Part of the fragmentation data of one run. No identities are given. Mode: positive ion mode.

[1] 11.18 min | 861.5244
pk 181.0423 34, pk 226.9790 42, pk 256.1318 29, pk 315.2237 35, pk 362.9383 30,
pk 365.1481 42, pk 375.2447 31, pk 485.1457 31, pk 491.3325 30, pk 494.5844 32,
pk 495.5746 42, pk 522.5847 69, pk 583.2538 94, pk 592.1509 30, pk 605.2357 42,
pk 608.2342 35, pk 637.4728 40, pk 730.4166 52, pk 771.6385 29, pk 857.5372 30,
pk 858.5690 38, pk 859.4578 100

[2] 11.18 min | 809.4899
pk 164.9213 100, pk 243.9422 38, pk 277.1660 41, pk 313.2834 45, pk 320.8665 40,
pk 353.2641 49, pk 370.1122 38, pk 430.9062 38, pk 553.1981 48, pk 553.2949 40,
pk 555.2222 63, pk 581.2219 65, pk 583.2475 60, pk 587.4598 57, pk 675.2888 40,
pk 708.5483 54, pk 709.3721 75, pk 709.5527 53, pk 710.3859 57, pk 765.9112 38,
pk 805.4847 38, pk 807.5522 54

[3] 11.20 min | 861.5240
pk 159.0756 26, pk 164.9238 21, pk 210.9649 20, pk 226.9554 39, pk 275.1216 22,
pk 301.2115 37, pk 347.1861 25, pk 369.1670 22, pk 522.5941 32, pk 533.4828 21,
pk 572.3150 22, pk 583.2465 77, pk 603.2064 33, pk 605.2411 100, pk 606.2460 37,
pk 623.4193 29, pk 843.5153 21, pk 857.7816 20, pk 858.6475 21, pk 859.4587 74,
pk 859.5735 30, pk 859.6950 47

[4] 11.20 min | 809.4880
pk 146.1194 100, pk 164.9226 56, pk 222.8544 45, pk 226.9485 61, pk 362.0213 56,
pk 369.2473 43, pk 420.1712 43, pk 438.5029 42, pk 481.1867 43, pk 542.9888 50,
pk 553.2036 60, pk 557.2242 50, pk 581.2497 70, pk 583.2467 53, pk 583.2999 43,
pk 584.2456 48, pk 650.4327 43, pk 709.3767 44, pk 806.5768 45, pk 806.6216 66,
pk 807.4279 50, pk 807.5068 57

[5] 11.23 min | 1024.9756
pk 147.0831 5, pk 158.9704 5, pk 226.9617 5, pk 228.9603 6, pk 265.9586 5,
pk 285.2593 6, pk 287.2593 5, pk 362.1521 5, pk 364.0405 6, pk 380.8261 5,
pk 423.2509 4, pk 491.3219 8, pk 494.5672 100, pk 495.5683 45, pk 496.5747 6,
pk 524.6198 4, pk 528.2634 4, pk 581.0781 5, pk 616.4217 4, pk 704.6073 4,
pk 732.1820 4, pk 861.4637 10

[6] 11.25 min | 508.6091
pk 228.2276 100, pk 251.1294 59, pk 256.2610 59, pk 256.2996 64, pk 270.3144 79,
pk 306.1693 64, pk 393.3006 67, pk 399.4054 61, pk 413.2563 56, pk 422.4661 57,
pk 422.7974 64, pk 438.1563 63, pk 446.3967 89, pk 450.1424 59, pk 463.1164 59,
pk 465.0069 67, pk 469.3167 77, pk 491.2523 54, pk 505.3756 91, pk 505.4253 56,
pk 505.8305 60, pk 506.5648 87

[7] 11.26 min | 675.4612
pk 146.1184 34, pk 159.9666 35, pk 164.9228 68, pk 176.1186 33, pk 226.9536 65,
pk 232.9078 100, pk 254.1343 37, pk 280.1906 38, pk 320.2524 35, pk 327.1626 37,
pk 389.2536 35, pk 472.9191 37, pk 584.7596 34, pk 619.2078 34, pk 629.6955 40,
pk 636.4185 58, pk 640.4498 35, pk 640.9435 34, pk 670.8406 36, pk 671.4682 64,
pk 671.9699 37, pk 673.5597 42

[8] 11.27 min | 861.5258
pk 192.9529 11, pk 203.0525 11, pk 270.9861 30, pk 272.9818 10, pk 315.2041 10,
pk 323.1998 13, pk 368.1145 15, pk 494.5731 16, pk 495.5699 15, pk 583.2520 100,
pk 584.2526 38, pk 585.2508 21, pk 586.2549 17, pk 605.2375 93, pk 606.2422 21,
pk 607.2434 14, pk 609.2782 11, pk 662.4444 14, pk 680.4863 10, pk 859.4637 23,
pk 859.5347 19, pk 859.7016 13

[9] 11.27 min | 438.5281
pk 151.0996 60, pk 162.1052 41, pk 186.2181 41, pk 188.9108 61, pk 201.9566 57,
pk 214.2538 100, pk 223.0309 45, pk 242.2819 87, pk 243.2824 78, pk 315.1617 43,
pk 321.1391 42, pk 342.2224 43, pk 371.1616 97, pk 372.1570 40, pk 393.3151 43,
pk 404.3873 40, pk 406.7358 46, pk 418.1772 51, pk 428.7877 48, pk 436.3143 48

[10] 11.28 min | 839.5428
pk 158.9636 18, pk 198.9868 11, pk 210.9603 11, pk 217.1999 11, pk 222.2440 12,
pk 226.9526 49, pk 353.2623 25, pk 375.2458 28, pk 376.2618 19, pk 430.9162 13,
pk 431.9211 11, pk 613.4800 100, pk 614.4837 30, pk 615.4941 11, pk 636.4194 14,
pk 637.4333 14, pk 702.8641 16, pk 835.4579 23, pk 836.4583 18, pk 837.4821 46,
pk 837.5671 15, pk 837.6345 16

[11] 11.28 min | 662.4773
pk 182.0380 23, pk 184.8952 23, pk 220.0482 24, pk 236.1248 23, pk 272.1867 24,
pk 277.1801 24, pk 288.2078 22, pk 322.1706 40, pk 360.2421 22, pk 362.2631 25,
pk 377.2577 26, pk 388.9504 27, pk 391.2340 24, pk 394.1989 32, pk 420.2064 23,
pk 421.2348 28, pk 436.2057 35, pk 616.4445 27, pk 648.6995 26, pk 659.4454 23,
pk 660.4194 100, pk 660.5275 33

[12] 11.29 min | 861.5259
pk 230.9973 10, pk 270.9849 35, pk 275.1458 10, pk 312.0599 10, pk 323.1977 12,
pk 324.1961 13, pk 329.0314 31, pk 494.5566 14, pk 522.5860 14, pk 583.2512 100,
pk 584.2509 29, pk 585.2511 30, pk 605.2379 54, pk 606.2468 17, pk 607.2335 31,
pk 608.2451 13, pk 662.4464 24, pk 730.4393 18, pk 857.6719 13, pk 859.4583 29,
pk 859.5366 19, pk 859.7010 33

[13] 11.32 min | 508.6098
pk 141.0565 69, pk 197.2244 47, pk 226.9514 43, pk 231.0994 52, pk 242.2920 43,
pk 256.2661 76, pk 256.3019 50, pk 270.3079 56, pk 284.3248 42, pk 326.3515 43,
pk 345.1691 47, pk 371.1505 57, pk 375.9435 42, pk 442.3546 66, pk 442.8612 48,
pk 446.3229 44, pk 452.2070 48, pk 471.7921 43, pk 483.2681 41, pk 483.6794 58,
pk 506.2128 44, pk 506.5645 100

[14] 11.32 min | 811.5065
pk 146.1140 24, pk 215.1511 19, pk 216.9471 16, pk 266.2433 15, pk 270.9871 19,
pk 273.1852 16, pk 295.7079 17, pk 329.0269 20, pk 331.0200 16, pk 381.2794 18,
pk 555.2176 54, pk 556.2305 25, pk 583.2504 100, pk 584.2556 21, pk 588.4610 17,
pk 709.3760 16, pk 807.5246 20, pk 808.5460 18, pk 809.2352 16, pk 809.4453 74,
pk 809.5520 26, pk 809.6226 20

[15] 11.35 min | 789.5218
pk 230.9952 61, pk 325.2340 70, pk 403.2174 44, pk 444.8573 35, pk 470.3932 40,
pk 473.4193 35, pk 515.8765 34, pk 522.5992 62, pk 563.4632 79, pk 564.4595 100,
pk 566.4876 33, pk 594.4358 35, pk 650.4347 50, pk 651.4482 49, pk 664.4655 42,
pk 709.3679 84, pk 773.2172 37, pk 785.4489 60, pk 785.5304 37, pk 787.4659 57,
pk 787.5865 71, pk 787.8895 40

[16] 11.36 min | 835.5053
pk 149.0272 17, pk 158.9636 17, pk 169.0388 18, pk 226.9516 17, pk 230.9992 17,
pk 239.0076 20, pk 272.1960 18, pk 311.9720 17, pk 341.0537 28, pk 350.2458 20,
pk 353.2914 17, pk 354.2683 18, pk 420.1972 17, pk 485.3883 22, pk 563.4727 18,
pk 578.2165 17, pk 583.2496 30, pk 591.1556 19, pk 613.4795 100, pk 614.4888 30,
pk 678.9233 19, pk 833.4908 19

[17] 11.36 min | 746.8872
pk 693.3398 7, pk 709.3774 100, pk 710.3843 36, pk 711.3774 19

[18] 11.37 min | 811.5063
pk 110.0148 9, pk 151.0458 10, pk 167.0682 9, pk 173.1545 10, pk 270.9900 12,
pk 273.0608 10, pk 329.0245 25, pk 453.2931 9, pk 465.2935 11, pk 553.2032 15,
pk 555.2197 100, pk 556.2303 27, pk 557.2215 19, pk 583.2518 96, pk 584.2546 39,
pk 708.5413 12, pk 709.3801 11, pk 745.3961 12, pk 807.5391 16, pk 809.4450 53,
pk 809.5178 21, pk 809.5905 11

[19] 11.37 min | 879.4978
pk 165.1651 5, pk 217.1003 11, pk 232.9449 6, pk 270.9897 6, pk 273.7650 6,
pk 402.2852 6, pk 410.4971 5, pk 421.2308 6, pk 469.3158 8, pk 555.2200 12,
pk 556.2742 6, pk 581.2316 7, pk 583.2551 29, pk 624.2777 7, pk 642.4068 5,
pk 811.4578 100, pk 811.6342 9, pk 812.4610 31, pk 813.4577 7, pk 877.4580 10,
pk 877.5955 6, pk 877.6766 7

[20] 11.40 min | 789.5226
pk 169.0495 14, pk 179.0379 14, pk 217.1178 13, pk 226.9501 23, pk 230.9942 17,
pk 248.9971 14, pk 325.2384 25, pk 326.2422 18, pk 353.2655 33, pk 533.2559 15,
pk 551.2540 21, pk 563.4636 100, pk 564.4728 57, pk 579.2717 24, pk 620.4401 15,
pk 623.3730 14, pk 652.4543 13, pk 785.5598 13, pk 786.5497 27, pk 787.4498 31,
pk 787.5488 31, pk 787.5958 24

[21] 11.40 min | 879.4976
pk 146.1289 6, pk 163.1482 7, pk 254.9751 6, pk 403.0199 6, pk 431.3505 5,
pk 470.3121 6, pk 517.2117 5, pk 529.3478 5, pk 535.1878 7, pk 555.2172 12,
pk 583.2553 14, pk 641.3508 6, pk 642.2817 10, pk 643.2644 5, pk 809.4266 8,
pk 811.4647 100, pk 812.3216 6, pk 812.4589 37, pk 813.4659 28, pk 814.4682 11,
pk 819.2147 6, pk 877.4608 8

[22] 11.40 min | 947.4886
pk 232.9492 8, pk 237.1166 8, pk 344.1431 8, pk 362.7658 9, pk 438.7762 8,
pk 494.5695 9, pk 524.5968 9, pk 529.2379 9, pk 555.2200 11, pk 583.2478 14,
pk 584.4070 8, pk 595.2232 10, pk 690.4167 8, pk 811.4575 100, pk 812.4681 61,
pk 813.4636 15, pk 872.6308 8, pk 879.4510 15, pk 880.4390 10, pk 901.4599 11,
pk 943.6879 11, pk 944.6261 9

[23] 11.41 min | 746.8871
pk 693.3499 5, pk 694.3530 4, pk 709.3788 100, pk 710.3827 28, pk 711.3824 6

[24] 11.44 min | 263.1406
pk 148.1528 4, pk 168.1849 5, pk 197.8706 4, pk 205.2081 5, pk 219.9127 6,
pk 252.8573 4, pk 252.9307 5, pk 261.1968 100

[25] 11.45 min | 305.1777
pk 113.0864 68, pk 160.1728 63, pk 174.1922 55, pk 212.0324 47, pk 260.2883 49,
pk 264.1752 46, pk 279.1954 46, pk 285.2976 46, pk 303.1503 50, pk 303.1848 90,
pk 303.2354 100, pk 303.2945 57

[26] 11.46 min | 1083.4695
pk 172.1624 9, pk 185.9365 13, pk 232.9997 9, pk 260.2498 9, pk 456.4249 8,
pk 533.5283 10, pk 555.3773 10, pk 571.4819 9, pk 599.7081 10, pk 718.7549 9,
pk 811.6647 100, pk 812.6700 34, pk 813.6672 12, pk 834.5541 11, pk 880.6833 9,
pk 901.6347 11, pk 947.6837 12, pk 948.7330 10, pk 973.6923 9, pk 1037.6670 23,
pk 1038.6763 9, pk 1081.0820 11

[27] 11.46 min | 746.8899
pk 137.1324 4, pk 195.1114 4, pk 277.2401 5, pk 287.2339 5, pk 451.3578 4,
pk 461.3620 4, pk 477.4455 4, pk 494.6939 4, pk 498.8016 5, pk 589.5841 4,
pk 679.6042 6, pk 693.5192 6, pk 694.5281 5, pk 706.6565 4, pk 709.5578 100,
pk 709.6349 7, pk 710.5617 35, pk 711.5598 13, pk 743.7280 4, pk 743.8710 5,
pk 744.7626 5, pk 744.8179 5

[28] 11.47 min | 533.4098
pk 223.0985 16, pk 226.9529 46, pk 235.1098 16, pk 243.1382 15, pk 253.1503 15,
pk 255.0841 100, pk 256.0882 17, pk 257.1079 15, pk 282.3216 14, pk 308.1834 16,
pk 318.7886 17, pk 362.9256 17, pk 380.3588 14, pk 455.1782 15, pk 467.1394 15,
pk 471.8068 20, pk 492.5029 14, pk 496.8227 14, pk 530.4814 17, pk 530.5208 33,
pk 531.3780 23, pk 531.5316 30

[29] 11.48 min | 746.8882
pk 142.0556 4, pk 211.1128 4, pk 302.1866 4, pk 467.1824 4, pk 494.5630 4,
pk 631.4208 5, pk 654.3148 5, pk 709.3775 100, pk 710.3767 20, pk 711.3770 11,
pk 743.5201 11, pk 744.4346 4, pk 744.5318 5, pk 744.8238 8, pk 745.1652 6

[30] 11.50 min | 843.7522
pk 234.0835 34, pk 235.1046 32, pk 291.1998 37, pk 293.2064 79, pk 294.2186 50,
pk 307.2281 38, pk 375.2505 32, pk 389.2331 38, pk 451.7685 42, pk 551.5117 38,
pk 573.4972 42, pk 587.4624 91, pk 588.4648 39, pk 589.4694 32, pk 613.4630 31,
pk 811.4644 39, pk 812.4528 36, pk 839.4825 39, pk 839.7617 38, pk 840.5056 49,
pk 841.4970 50, pk 841.6856 100

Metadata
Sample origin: Cyanobacteria
MS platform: maXis
Preparation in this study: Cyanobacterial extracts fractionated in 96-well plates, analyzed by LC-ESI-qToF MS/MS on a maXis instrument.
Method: LC-ESI-qToF MS/MS, maXis
Project: Cyanobacteria
